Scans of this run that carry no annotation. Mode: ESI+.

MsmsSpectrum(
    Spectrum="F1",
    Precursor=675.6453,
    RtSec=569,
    peaks={283.262: 100.0, 675.637: 17.4, 284.264: 14.8, 657.591: 11.8, 173.156: 10.0, 117.089: 7.8, 115.109: 6.8, 673.507: 6.8, 255.235: 6.3, 621.415: 6.3, 137.104: 6.1, 279.191: 6.1, 321.257: 6.1, 365.138: 6.1, 264.187: 5.7, 282.205: 5.7, 301.733: 5.7, 313.205: 5.7, 401.953: 5.7, 244.175: 5.4, 253.850: 5.4, 672.490: 5.4}
)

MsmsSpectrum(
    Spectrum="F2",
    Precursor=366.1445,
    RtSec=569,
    peaks={113.058: 100.0, 243.097: 86.3, 145.096: 77.3}
)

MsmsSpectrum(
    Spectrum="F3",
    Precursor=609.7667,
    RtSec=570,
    peaks={607.099: 100.0, 607.434: 95.6, 607.769: 71.2, 606.116: 35.5, 608.101: 29.5, 606.451: 27.9, 601.423: 14.4, 601.758: 14.3, 606.783: 13.0, 600.773: 12.0, 600.442: 11.5, 214.153: 11.2, 173.152: 8.2, 243.178: 8.0, 233.174: 6.1, 605.774: 5.3, 605.096: 5.0, 115.112: 4.5, 272.196: 4.5, 301.219: 4.3}
)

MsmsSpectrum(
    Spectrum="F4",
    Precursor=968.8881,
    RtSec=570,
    peaks={631.566: 100.0, 603.535: 61.5, 632.570: 32.1, 95.085: 22.9, 604.539: 19.1, 913.827: 18.7, 914.825: 18.3, 949.843: 17.9, 293.279: 17.2, 950.864: 14.9, 109.100: 14.1, 902.142: 12.2, 902.651: 11.8, 915.832: 11.8, 633.584: 11.5, 601.499: 11.1, 621.537: 10.3, 121.100: 9.9, 313.286: 9.9, 611.198: 9.9, 295.262: 9.5, 338.217: 9.5}
)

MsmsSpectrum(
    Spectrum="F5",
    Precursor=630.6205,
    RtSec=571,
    peaks={283.262: 100.0, 284.265: 26.8, 255.231: 18.3, 256.240: 18.0, 613.572: 13.0, 137.107: 10.3, 341.261: 10.0, 375.338: 9.8, 173.150: 8.8, 371.101: 8.3, 233.178: 8.0, 505.359: 7.8, 517.376: 7.5, 614.585: 7.5, 253.846: 7.3, 344.916: 7.3, 551.928: 7.3, 197.112: 7.0, 467.318: 7.0, 234.173: 6.8, 252.186: 6.8, 621.430: 6.8}
)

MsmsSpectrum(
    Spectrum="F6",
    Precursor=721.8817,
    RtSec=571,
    peaks={720.212: 100.0, 719.880: 77.0, 173.153: 15.6, 714.539: 12.0, 117.091: 11.9, 714.204: 11.3, 714.870: 10.6, 231.195: 10.3, 233.174: 8.5, 115.113: 8.4, 716.188: 8.0, 269.719: 6.6, 715.212: 6.6, 719.506: 6.4, 291.213: 5.6, 716.532: 5.4, 234.176: 5.2, 175.133: 4.9, 308.299: 4.5, 417.988: 3.7, 313.205: 3.4}
)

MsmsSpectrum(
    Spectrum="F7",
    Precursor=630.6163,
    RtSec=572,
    peaks={283.262: 100.0, 255.229: 37.5, 284.266: 32.4, 614.594: 20.4, 311.292: 19.7, 297.275: 17.7, 214.157: 14.1, 613.577: 14.1, 312.291: 13.4, 233.172: 12.7, 281.251: 12.7, 429.087: 12.4, 285.265: 12.0, 341.263: 10.7, 117.093: 10.0, 166.134: 9.7, 305.871: 9.4, 177.122: 9.0, 628.458: 9.0, 134.118: 8.7, 245.163: 8.7, 331.233: 8.7}
)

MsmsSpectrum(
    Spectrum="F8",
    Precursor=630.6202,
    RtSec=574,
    peaks={283.262: 100.0, 613.573: 22.6, 608.753: 13.1, 628.464: 12.9, 311.293: 11.8, 284.266: 11.3, 563.385: 9.7, 175.132: 9.4, 255.233: 8.7, 225.251: 8.4, 233.167: 8.1, 389.337: 8.1, 312.306: 7.9, 319.984: 7.9, 321.918: 7.6, 621.415: 7.6, 329.983: 7.3, 614.575: 7.3, 290.722: 7.1, 548.053: 7.1, 609.091: 7.1, 197.117: 6.8}
)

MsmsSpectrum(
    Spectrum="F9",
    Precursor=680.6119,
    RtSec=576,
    peaks={365.137: 100.0, 173.150: 61.1, 231.194: 56.5, 269.718: 54.6, 233.173: 44.4, 359.257: 42.6, 117.092: 40.7, 678.538: 36.1, 175.131: 33.3, 327.082: 31.5, 185.138: 28.7, 116.118: 27.8, 244.196: 27.8, 664.457: 26.8, 258.869: 25.9, 417.983: 25.9, 328.763: 24.1, 338.126: 24.1, 583.906: 24.1, 330.240: 23.1, 207.824: 22.2, 298.740: 22.2}
)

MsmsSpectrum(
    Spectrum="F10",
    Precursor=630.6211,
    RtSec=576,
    peaks={283.263: 100.0, 284.267: 31.0, 311.289: 22.4, 613.575: 21.5, 255.232: 21.3, 175.129: 15.0, 614.580: 14.6, 273.184: 10.6, 186.122: 9.0, 257.244: 9.0, 117.089: 8.5, 285.269: 8.3, 371.094: 8.1, 341.279: 7.6, 363.913: 6.9, 312.229: 6.7, 505.337: 6.7, 583.402: 6.5, 120.085: 6.2, 271.213: 6.0, 387.298: 6.0, 426.299: 6.0}
)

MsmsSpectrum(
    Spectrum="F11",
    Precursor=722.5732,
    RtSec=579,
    peaks={719.880: 100.0, 720.215: 88.9, 720.549: 58.8, 720.884: 49.7, 173.152: 32.6, 714.534: 16.3, 175.133: 15.7, 231.194: 14.6, 233.174: 13.0, 115.111: 12.0, 714.204: 11.8, 117.090: 10.7, 714.875: 10.3, 283.263: 10.2, 715.850: 8.0, 115.074: 7.2, 284.266: 5.2, 715.191: 5.1, 214.162: 4.7, 308.249: 4.7, 243.172: 4.5, 269.718: 4.3}
)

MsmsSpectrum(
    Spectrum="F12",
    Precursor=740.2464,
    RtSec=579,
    peaks={117.090: 100.0, 115.111: 67.2, 173.153: 60.9, 233.175: 57.0, 735.204: 41.4, 430.289: 39.8, 733.553: 39.0, 231.196: 38.3, 298.738: 35.9, 407.305: 35.9, 447.287: 35.9, 738.591: 35.9, 737.497: 32.0, 720.512: 28.1, 737.619: 27.3, 738.021: 26.5, 177.122: 24.2, 175.133: 23.4, 720.667: 22.6, 738.514: 22.6, 115.074: 21.9, 269.719: 21.9}
)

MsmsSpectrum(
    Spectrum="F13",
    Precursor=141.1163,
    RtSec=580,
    peaks={141.113: 100.0, 112.086: 75.6, 98.070: 11.2, 100.112: 7.8, 113.094: 6.9}
)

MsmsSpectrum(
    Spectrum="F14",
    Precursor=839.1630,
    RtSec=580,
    peaks={836.956: 100.0, 836.630: 94.0, 837.629: 85.7, 837.292: 84.7, 233.174: 58.9, 108.086: 40.8, 117.091: 38.2, 175.133: 35.0, 795.545: 30.2, 467.307: 29.3, 447.292: 27.4, 505.333: 27.4, 291.213: 21.3, 737.502: 20.4, 679.449: 20.1, 389.251: 18.8, 234.174: 17.8, 115.076: 16.9, 166.128: 16.9, 438.781: 16.2, 407.298: 15.0, 157.099: 14.0}
)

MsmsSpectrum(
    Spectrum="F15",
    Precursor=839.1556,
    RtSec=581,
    peaks={836.958: 100.0, 837.295: 72.5, 836.625: 63.0, 117.091: 60.4, 837.629: 56.7, 233.174: 35.2, 621.418: 33.9, 173.151: 32.6, 175.132: 25.2, 231.196: 17.6, 115.078: 16.5, 157.124: 14.2, 583.400: 14.2, 291.216: 12.9, 186.120: 12.6, 166.123: 12.3, 467.313: 11.8, 796.541: 11.6, 389.246: 11.3, 564.371: 11.3, 563.380: 10.8, 505.339: 10.5}
)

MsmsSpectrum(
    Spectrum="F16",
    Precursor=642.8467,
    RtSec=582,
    peaks={309.279: 100.0, 637.480: 40.5, 636.810: 37.8, 233.173: 33.3, 173.153: 29.4, 637.811: 28.3, 117.089: 27.8, 310.278: 27.8, 639.136: 25.0, 638.806: 24.4, 640.483: 22.8, 625.583: 22.2, 639.460: 21.7, 298.736: 21.1, 386.301: 20.5, 639.993: 20.0, 301.916: 17.2, 621.437: 16.7, 350.759: 16.1, 272.695: 15.6, 371.235: 15.0, 415.256: 15.0}
)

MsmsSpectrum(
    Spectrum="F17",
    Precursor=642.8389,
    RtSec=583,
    peaks={309.277: 100.0, 637.150: 30.8, 310.280: 23.5, 637.481: 21.8, 638.798: 21.1, 233.175: 18.7, 298.735: 15.2, 636.815: 14.9, 637.810: 14.9, 173.150: 14.5, 117.091: 14.2, 640.995: 13.8, 640.483: 12.8, 636.481: 12.5, 639.135: 12.5, 133.082: 12.1, 639.484: 12.1, 301.214: 11.8, 640.002: 11.8, 347.767: 11.1, 295.259: 10.7, 296.267: 10.7}
)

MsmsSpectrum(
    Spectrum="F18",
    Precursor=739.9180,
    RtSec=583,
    peaks={233.175: 100.0, 175.133: 90.0, 173.154: 88.5, 117.091: 75.4, 621.413: 72.3, 115.110: 58.5, 679.460: 55.4, 719.505: 53.1, 733.877: 50.8, 734.212: 50.8, 737.498: 48.5, 736.517: 47.7, 737.590: 42.3, 309.280: 40.8, 733.543: 39.2, 330.231: 36.2, 505.330: 36.2, 115.074: 34.6, 447.293: 33.1, 735.535: 33.1, 737.855: 30.8, 734.537: 29.2}
)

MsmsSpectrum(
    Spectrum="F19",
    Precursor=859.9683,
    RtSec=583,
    peaks={857.957: 100.0, 857.624: 76.8, 855.970: 75.0, 858.290: 69.8, 856.973: 50.7, 856.300: 44.4, 117.089: 41.7, 621.418: 39.6, 856.640: 33.0, 175.131: 31.9, 233.173: 27.1, 447.292: 26.7, 173.153: 21.9, 563.370: 21.5, 371.242: 20.1, 583.388: 20.1, 858.149: 18.4, 737.496: 18.1, 796.549: 17.7, 857.308: 17.7, 467.309: 17.4, 505.331: 16.0}
)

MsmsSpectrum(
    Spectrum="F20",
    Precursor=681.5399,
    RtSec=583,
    peaks={679.583: 100.0, 337.101: 34.1, 365.133: 32.6, 663.447: 21.4, 233.176: 16.1, 675.840: 15.0, 552.327: 13.9, 438.269: 13.1, 678.627: 12.7, 675.525: 12.0, 662.649: 11.6, 679.033: 11.6, 495.273: 11.2, 608.405: 10.9, 278.275: 10.5, 641.421: 10.5, 676.148: 10.5, 676.210: 10.5, 235.165: 10.1, 343.248: 10.1, 570.046: 9.7, 677.146: 9.7}
)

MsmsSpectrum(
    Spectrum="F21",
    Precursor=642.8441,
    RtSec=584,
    peaks={309.278: 100.0, 636.809: 50.4, 637.148: 37.6, 637.485: 26.4, 173.154: 25.6, 638.806: 23.6, 117.091: 23.3, 637.819: 22.9, 310.279: 20.9, 295.262: 20.2, 625.574: 19.0, 640.990: 17.8, 115.111: 17.1, 233.173: 15.9, 639.985: 14.7, 638.469: 14.3, 175.129: 12.0, 481.378: 12.0, 638.132: 12.0, 297.274: 11.2, 639.081: 11.2, 639.483: 11.2}
)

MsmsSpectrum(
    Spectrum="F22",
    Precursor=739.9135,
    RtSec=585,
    peaks={736.528: 100.0, 115.109: 88.6, 734.548: 79.0, 173.153: 70.2, 231.194: 68.4, 679.458: 63.1, 438.287: 53.5, 117.091: 48.2, 737.501: 48.2, 733.878: 46.5, 736.198: 46.5, 195.145: 44.7, 233.173: 42.1, 496.322: 42.1, 100.084: 41.2, 734.888: 40.3, 447.293: 39.5, 734.220: 39.5, 735.862: 39.5, 737.594: 37.7, 736.867: 36.0, 622.433: 35.1}
)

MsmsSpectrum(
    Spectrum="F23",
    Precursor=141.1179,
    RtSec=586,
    peaks={112.087: 100.0, 117.977: 10.9, 97.074: 10.4, 113.092: 10.4, 98.070: 9.9}
)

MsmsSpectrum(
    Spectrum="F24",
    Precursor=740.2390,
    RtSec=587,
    peaks={175.130: 100.0, 117.089: 77.7, 173.154: 73.4, 233.174: 65.5, 505.329: 46.0, 734.551: 41.0, 447.293: 40.3, 231.192: 37.4, 679.472: 37.4, 734.880: 36.0, 351.228: 33.1, 733.566: 33.1, 299.239: 31.7, 735.866: 30.9, 736.210: 30.9, 390.258: 30.2, 734.219: 29.5, 115.075: 28.8, 108.086: 28.1, 349.258: 28.1, 735.327: 27.3, 289.235: 25.9}
)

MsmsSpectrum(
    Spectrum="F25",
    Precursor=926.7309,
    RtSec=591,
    peaks={923.013: 100.0, 115.112: 66.1, 922.005: 54.8, 173.154: 43.5, 924.020: 37.4, 117.090: 36.5, 487.320: 33.0, 175.133: 31.3, 233.174: 30.4, 289.239: 28.7, 231.194: 25.2, 349.257: 24.3, 429.277: 24.3, 115.072: 22.6, 924.998: 21.7, 175.103: 20.9, 259.909: 20.9, 580.826: 20.9, 214.157: 20.0, 299.916: 20.0, 365.135: 20.0, 916.967: 20.0}
)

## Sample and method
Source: Homo sapiens
MS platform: maXis
Preparation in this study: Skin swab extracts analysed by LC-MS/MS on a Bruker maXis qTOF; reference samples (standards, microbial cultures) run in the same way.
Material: skin swab
Study: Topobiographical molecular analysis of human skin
